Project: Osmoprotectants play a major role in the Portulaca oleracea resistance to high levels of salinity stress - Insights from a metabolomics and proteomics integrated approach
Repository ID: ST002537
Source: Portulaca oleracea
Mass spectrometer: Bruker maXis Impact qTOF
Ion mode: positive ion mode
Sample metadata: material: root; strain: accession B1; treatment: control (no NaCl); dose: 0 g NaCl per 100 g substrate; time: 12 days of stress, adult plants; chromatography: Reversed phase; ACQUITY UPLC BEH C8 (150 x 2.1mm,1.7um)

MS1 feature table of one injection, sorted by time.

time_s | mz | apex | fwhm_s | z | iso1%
60 | 351.1 | 8.7e2 | 3 | - | -
61 | 809.6 | 1.0e3 | 51 | - | -
61 | 315.2 | 1.2e3 | 80 | - | -
61 | 401.2 | 8.6e2 | 4 | - | -
61 | 700.8 | 8.2e2 | 16 | - | -
62 | 471.8 | 1.0e3 | 12 | - | -
62 | 351.2 | 8.2e2 | 5 | - | -
62 | 353.3 | 9.2e2 | 9 | - | -
62 | 897.1 | 9.2e2 | 15 | - | -
63 | 307.2 | 2.1e3 | 8 | - | -
63 | 1223.0 | 1.3e3 | 22 | - | -
63 | 681.5 | 8.6e2 | 7 | - | -
63 | 295.3 | 1.6e3 | 2 | - | -
63 | 353.2 | 1.2e3 | 6 | - | -
64 | 295.0 | 2.1e3 | 1 | - | -
64 | 301.1 | 1.7e3 | 4 | - | -
64 | 372.9 | 1.6e3 | 5 | - | -
64 | 436.3 | 8.5e2 | 12 | - | -
65 | 293.2 | 1.7e3 | 31 | - | -
65 | 925.7 | 8.6e2 | 9 | - | -
65 | 304.3 | 8.7e2 | 3 | - | -
66 | 338.3 | 2.4e3 | 13 | - | -
66 | 309.2 | 8.6e2 | 4 | - | -
66 | 295.1 | 2.3e3 | 2 | - | -
66 | 797.6 | 9.4e2 | 6 | - | -
67 | 392.3 | 2.2e3 | 24 | - | -
67 | 478.3 | 1.3e3 | 4 | - | -
67 | 415.3 | 1.1e3 | 15 | - | -
68 | 295.3 | 1.4e3 | 4 | - | -
68 | 359.3 | 8.4e2 | 5 | - | -
68 | 335.2 | 1.0e3 | 5 | - | -
68 | 868.1 | 8.2e2 | 7 | - | -
69 | 293.2 | 1.5e3 | 8 | - | -
69 | 299.1 | 8.8e2 | 3 | - | -
70 | 327.2 | 1.6e3 | 5 | - | -
70 | 373.9 | 8.8e2 | 21 | - | -
70 | 492.9 | 8.8e2 | 23 | - | -
70 | 318.3 | 2.4e3 | 4 | - | -
70 | 325.1 | 1.7e3 | 4 | 1 | 34
70 | 955.2 | 8.2e2 | 8 | - | -
71 | 295.3 | 1.3e3 | 5 | - | -
71 | 323.1 | 2.3e3 | 9 | - | -
71 | 424.4 | 1.1e3 | 8 | - | -
72 | 308.2 | 9.6e2 | 21 | - | -
72 | 681.5 | 8.8e2 | 6 | - | -
72 | 300.9 | 8.3e2 | 5 | - | -
73 | 512.4 | 1.1e3 | 11 | - | -
73 | 331.9 | 8.2e2 | 26 | - | -
74 | 388.3 | 1.3e3 | 65 | - | -
74 | 339.3 | 1.0e3 | 14 | - | -
74 | 604.8 | 9.1e2 | 24 | - | -
75 | 327.2 | 1.8e3 | 5 | - | -
75 | 295.3 | 1.7e3 | 5 | - | -
75 | 362.9 | 1.6e3 | 12 | - | -
75 | 297.2 | 1.3e3 | 5 | - | -
75 | 495.8 | 8.3e2 | 12 | - | -
76 | 496.4 | 1.4e3 | 4 | - | -
76 | 438.4 | 9.4e2 | 16 | - | -
76 | 497.4 | 8.1e2 | 2 | - | -
76 | 695.4 | 1.5e3 | 3 | - | -
76 | 287.2 | 1.5e3 | 3 | - | -
76 | 674.5 | 1.4e3 | 3 | - | -
77 | 327.2 | 1.5e3 | 4 | - | -
77 | 925.7 | 9.0e2 | 13 | - | -
78 | 372.3 | 1.1e3 | 17 | - | -
78 | 461.4 | 8.5e2 | 8 | - | -
78 | 663.5 | 8.3e2 | 21 | - | -
78 | 371.3 | 2.1e3 | 5 | - | -
78 | 520.3 | 1.6e3 | 4 | - | -
79 | 664.5 | 1.3e3 | 8 | - | -
79 | 488.4 | 1.1e3 | 2 | - | -
79 | 576.4 | 9.8e2 | 3 | - | -
79 | 532.4 | 8.9e2 | 3 | - | -
80 | 331.2 | 2.4e3 | 4 | - | -
81 | 327.2 | 2.1e3 | 2 | - | -
81 | 490.9 | 1.1e3 | 43 | - | -
81 | 440.9 | 8.6e2 | 12 | - | -
81 | 339.3 | 1.3e3 | 20 | - | -
81 | 336.3 | 8.3e2 | 5 | - | -
82 | 371.3 | 2.2e3 | 4 | - | -
82 | 433.3 | 1.0e3 | 3 | - | -
82 | 983.7 | 9.6e2 | 7 | - | -
82 | 287.1 | 1.3e3 | 11 | - | -
82 | 393.3 | 1.3e3 | 28 | - | -
82 | 376.3 | 9.0e2 | 3 | - | -
83 | 299.2 | 1.0e3 | 11 | - | -
83 | 295.3 | 1.6e3 | 6 | - | -
83 | 330.2 | 8.9e2 | 14 | - | -
83 | 438.4 | 8.9e2 | 3 | - | -
84 | 301.1 | 1.9e3 | 5 | - | -
84 | 397.3 | 1.1e3 | 5 | - | -
84 | 955.2 | 8.6e2 | 6 | - | -
84 | 307.2 | 2.4e3 | 12 | - | -
85 | 327.2 | 2.2e3 | 6 | - | -
85 | 324.2 | 9.7e2 | 7 | - | -
86 | 323.1 | 2.4e3 | 5 | - | -
86 | 352.3 | 1.4e3 | 4 | - | -
86 | 681.5 | 9.5e2 | 14 | - | -
86 | 512.4 | 9.0e2 | 7 | - | -
86 | 371.3 | 2.4e3 | 4 | - | -
